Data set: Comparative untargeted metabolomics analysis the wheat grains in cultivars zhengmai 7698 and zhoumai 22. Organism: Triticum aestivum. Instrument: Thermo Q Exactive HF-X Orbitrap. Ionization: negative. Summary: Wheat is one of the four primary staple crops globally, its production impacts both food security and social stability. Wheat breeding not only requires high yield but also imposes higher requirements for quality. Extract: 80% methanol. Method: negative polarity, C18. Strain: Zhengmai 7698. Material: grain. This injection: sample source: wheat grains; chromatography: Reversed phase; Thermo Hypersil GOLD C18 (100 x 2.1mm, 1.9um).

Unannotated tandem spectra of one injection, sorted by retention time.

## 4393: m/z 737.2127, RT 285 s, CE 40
**strong** 301.0064 / 300.9625 / 710.4963 / 110.9756 / 316.3485 / 578.5068 / 73.0549 / 71.8894

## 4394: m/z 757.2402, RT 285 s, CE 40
**strong** 301.0047 / 300.9587 / 680.0347 / 161.1323 / 148.9739 / 271.7186

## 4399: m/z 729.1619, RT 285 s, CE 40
**strong** 301.0033 / 710.1468 / 300.9617 / 342.8551 / 221.1239 / 343.9543

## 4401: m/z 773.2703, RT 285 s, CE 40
**strong** 300.9821 / 710.8144 / 291.8803 / 312.3253 / 83.9014 / 71.0465

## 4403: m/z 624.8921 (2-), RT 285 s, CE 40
**strong** 179.0555 / 89.0232 / 125.0233 / 101.0233 / 119.0338 / 221.0662 / 113.0232 / 161.0447 / 485.1514 / 131.0336

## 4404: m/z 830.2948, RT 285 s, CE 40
**strong** 300.9995 / 710.3994 / 266.9277 / 614.6959 / 166.0778 / 174.2122
**weak** 82.0219 / 87.1128

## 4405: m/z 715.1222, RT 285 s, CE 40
**strong** 301.0054 / 89.0240 / 71.0129 / 300.9435 / 354.9834 / 206.8472

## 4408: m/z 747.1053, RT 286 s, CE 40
**strong** 301.0047 / 713.4797 / 300.9625
**weak** 158.9838

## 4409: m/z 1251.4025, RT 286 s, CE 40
**strong** 625.2009 / 300.9879 / 709.9532 / 179.0549 / 89.0228 / 986.7735 / 575.7399
**weak** 468.7433 / 125.0225 / 167.0593

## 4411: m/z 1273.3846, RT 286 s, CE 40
**strong** 647.1813 / 243.0485 / 301.0124
**weak** 300.9691 / 153.0162 / 141.0163 / 125.0224 / 710.3467 / 897.7668 / 129.9523

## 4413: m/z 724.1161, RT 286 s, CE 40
**strong** 300.9968 / 710.1837 / 96.9688 / 78.9589
**weak** 710.0521 / 398.7187 / 247.2647 / 330.6778 / 406.6587

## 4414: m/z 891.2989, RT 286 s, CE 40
**strong** 300.9943 / 710.0289
**weak** 784.1375 / 71.9099 / 125.1031 / 524.9372 / 74.9567

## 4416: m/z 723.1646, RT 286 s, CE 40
**strong** 96.9685 / 96.9590 / 78.9584 / 300.9756 / 301.0196 / 408.2945 / 126.9276

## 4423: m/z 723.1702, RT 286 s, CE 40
**strong** 213.7732 / 96.9684 / 300.9883 / 96.9599 / 78.9586
**weak** 434.4061 / 486.6683 / 112.0357 / 221.0663

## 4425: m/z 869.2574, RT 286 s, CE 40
**strong** 300.9703 / 301.0142 / 709.3661 / 262.1711 / 593.0752 / 368.1196

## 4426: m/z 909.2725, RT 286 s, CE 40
**strong** 300.9883 / 709.1827 / 556.7830 / 709.0619
**weak** 469.0026 / 247.1935

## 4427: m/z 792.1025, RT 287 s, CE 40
**strong** 300.9656 / 301.0139 / 101.9605 / 478.5295 / 57.0475 / 82.0564 / 58.9908 / 182.1821

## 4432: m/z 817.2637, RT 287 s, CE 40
**strong** 301.0025 / 329.7241 / 104.0540 / 119.0737 / 101.0291 / 307.0693

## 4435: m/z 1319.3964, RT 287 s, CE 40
**strong** 213.5271 / 300.9902
**weak** 421.5542 / 311.2324 / 316.6315 / 519.2584 / 113.6920 / 263.6767

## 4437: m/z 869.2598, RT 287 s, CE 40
**strong** 300.9712 / 301.0152 / 710.0277 / 574.9470 / 244.0269 / 74.9460

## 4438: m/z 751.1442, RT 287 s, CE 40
**strong** 300.9919 / 529.1916 / 300.9326 / 365.3070

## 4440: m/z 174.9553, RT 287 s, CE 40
**strong** 146.9602 / 118.9651 / 174.9554

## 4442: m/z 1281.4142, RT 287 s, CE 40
**strong** 300.9957 / 709.5266 / 709.4042 / 498.4506 / 625.1913 / 291.0778
**weak** 119.0202

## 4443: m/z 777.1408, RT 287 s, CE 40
**strong** 300.9981 / 709.3868 / 514.5906 / 394.0433

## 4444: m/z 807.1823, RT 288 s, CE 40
**strong** 214.1112 / 214.0849 / 301.0086 / 300.9673
**weak** 546.7220 / 229.8479 / 345.9851 / 60.9581

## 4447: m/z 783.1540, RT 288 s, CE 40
**strong** 300.9828 / 710.8976 / 523.8771 / 180.8773 / 489.9963

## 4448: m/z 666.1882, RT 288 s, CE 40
**strong** 300.9788 / 301.0215 / 134.0244 / 493.7851 / 366.7971 / 319.8430

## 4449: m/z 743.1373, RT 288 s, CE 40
**strong** 300.9685 / 301.0177 / 515.6204 / 116.9282 / 442.2017 / 238.2809

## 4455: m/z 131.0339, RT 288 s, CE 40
**strong** 62.4791 / 52.6876 / 70.6296 / 54.2331

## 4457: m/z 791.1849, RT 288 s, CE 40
**strong** 300.9875 / 257.9406
**weak** 151.9573 / 709.8887 / 112.1048
